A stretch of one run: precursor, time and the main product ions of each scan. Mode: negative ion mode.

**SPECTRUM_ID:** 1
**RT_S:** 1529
# Peak m/z | Abund
887.4000 | 76
874.6000 | 76
864.6000 | 76
855.5000 | 76
848.1000 | 76
841.1000 | 100
835.4000 | 76
822.7000 | 76
821.6000 | 76
815.2000 | 76
798.7000 | 76
796.1000 | 76
789.8000 | 76
772.4000 | 76
755.9000 | 76
739.5000 | 76
723.1000 | 76
716.7000 | 76
716.1000 | 90
706.6000 | 76

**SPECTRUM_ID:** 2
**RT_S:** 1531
# Peak m/z | Abund
913.1000 | 91
895.4000 | 91
862.6000 | 91
839.7000 | 91
829.7000 | 92
823.5000 | 91
817.0000 | 92
813.2000 | 92
791.5000 | 91
787.0000 | 91
780.5000 | 92
757.8000 | 91
754.0000 | 91
741.1000 | 91
737.9000 | 100
731.2000 | 92
724.7000 | 92
715.8000 | 91
708.3000 | 91
704.7000 | 91

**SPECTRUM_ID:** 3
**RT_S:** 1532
# Peak m/z | Abund
919.2000 | 100
913.6000 | 99
904.7000 | 99
903.5000 | 99
893.6000 | 99
870.6000 | 100
864.6000 | 99
847.8000 | 100
831.3000 | 99
830.2000 | 99
806.0000 | 99
802.3000 | 99
798.6000 | 99
789.6000 | 99
772.1000 | 99
743.0000 | 99
740.4000 | 99
739.3000 | 99
722.8000 | 99
707.5000 | 99

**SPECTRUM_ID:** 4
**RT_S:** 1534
# Peak m/z | Abund
896.3000 | 80
895.1000 | 80
888.9000 | 80
886.1000 | 80
878.7000 | 80
872.4000 | 80
862.3000 | 80
855.9000 | 80
853.3000 | 80
846.0000 | 80
839.6000 | 80
830.6000 | 80
827.9000 | 97
796.5000 | 80
763.8000 | 80
761.1000 | 80
753.9000 | 80
740.9000 | 81
734.5000 | 100
724.5000 | 80

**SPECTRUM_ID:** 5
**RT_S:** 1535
# Peak m/z | Abund
914.4000 | 99
897.1000 | 99
886.9000 | 99
882.2000 | 99
864.5000 | 99
860.5000 | 100
854.0000 | 99
841.3000 | 99
838.8000 | 100
837.6000 | 99
831.2000 | 99
828.6000 | 99
814.7000 | 99
804.7000 | 99
788.3000 | 100
781.9000 | 99
739.0000 | 100
732.7000 | 100
726.3000 | 99
722.6000 | 100

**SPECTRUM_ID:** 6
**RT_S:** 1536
# Peak m/z | Abund
901.6000 | 99
895.0000 | 100
879.7000 | 100
863.2000 | 99
829.2000 | 99
822.8000 | 99
810.2000 | 99
807.5000 | 99
806.3000 | 99
796.4000 | 99
783.6000 | 99
773.5000 | 100
763.5000 | 99
761.0000 | 99
757.1000 | 99
744.5000 | 99
741.7000 | 100
728.0000 | 99
714.2000 | 100
707.7000 | 99

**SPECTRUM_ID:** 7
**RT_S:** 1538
# Peak m/z | Abund
917.0000 | 100
904.1000 | 99
903.0000 | 99
880.2000 | 99
870.1000 | 99
867.6000 | 99
863.8000 | 99
857.3000 | 99
847.3000 | 99
844.8000 | 99
838.4000 | 100
837.3000 | 100
804.5000 | 99
781.7000 | 99
761.7000 | 99
755.2000 | 99
749.0000 | 99
738.7000 | 99
712.3000 | 99
705.9000 | 100

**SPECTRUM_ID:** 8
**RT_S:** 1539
# Peak m/z | Abund
912.3000 | 100
901.2000 | 100
894.7000 | 100
881.9000 | 99
872.2000 | 99
859.3000 | 100
855.5000 | 99
842.8000 | 99
835.4000 | 99
829.0000 | 100
822.7000 | 99
812.7000 | 99
810.0000 | 100
789.7000 | 99
779.7000 | 99
763.3000 | 100
756.9000 | 99
755.8000 | 99
730.4000 | 99
714.0000 | 100

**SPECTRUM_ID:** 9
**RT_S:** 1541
# Peak m/z | Abund
919.3000 | 94
906.6000 | 93
896.7000 | 93
887.6000 | 93
886.4000 | 93
870.0000 | 93
863.6000 | 93
853.6000 | 93
847.2000 | 94
837.1000 | 93
821.8000 | 93
804.3000 | 94
795.3000 | 94
787.9000 | 94
756.0000 | 93
754.8000 | 100
749.6000 | 93
732.2000 | 94
722.2000 | 93
712.1000 | 94

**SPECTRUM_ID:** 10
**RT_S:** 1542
# Peak m/z | Abund
894.5000 | 90
878.2000 | 90
862.8000 | 89
855.4000 | 89
796.0000 | 89
789.9000 | 89
785.9000 | 89
769.7000 | 90
766.9000 | 89
763.1000 | 89
753.2000 | 89
752.2000 | 100
746.7000 | 89
744.0000 | 89
740.5000 | 89
730.2000 | 89
724.0000 | 89
714.9000 | 90
713.7000 | 89
707.4000 | 90

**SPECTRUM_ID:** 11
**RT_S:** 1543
# Peak m/z | Abund
919.0000 | 75
912.7000 | 75
902.7000 | 75
886.4000 | 75
857.2000 | 75
853.4000 | 76
843.4000 | 76
837.0000 | 75
824.2000 | 75
822.2000 | 100
821.6000 | 75
781.5000 | 75
777.7000 | 75
775.0000 | 75
764.9000 | 76
755.9000 | 75
738.3000 | 75
732.0000 | 76
729.5000 | 75
715.6000 | 76

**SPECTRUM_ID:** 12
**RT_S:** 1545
# Peak m/z | Abund
918.2000 | 74
911.8000 | 74
901.8000 | 73
894.5000 | 73
891.8000 | 73
884.4000 | 73
877.9000 | 73
875.2000 | 100
846.2000 | 73
845.1000 | 73
838.8000 | 73
832.4000 | 73
828.6000 | 73
818.7000 | 73
815.7000 | 73
813.2000 | 73
779.3000 | 73
772.8000 | 82
746.4000 | 73
738.3000 | 78

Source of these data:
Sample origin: Homo sapiens
Material: mammary epithelial stem-like cells
Strain: hMEC FL2
Method: NL87 scan
Title: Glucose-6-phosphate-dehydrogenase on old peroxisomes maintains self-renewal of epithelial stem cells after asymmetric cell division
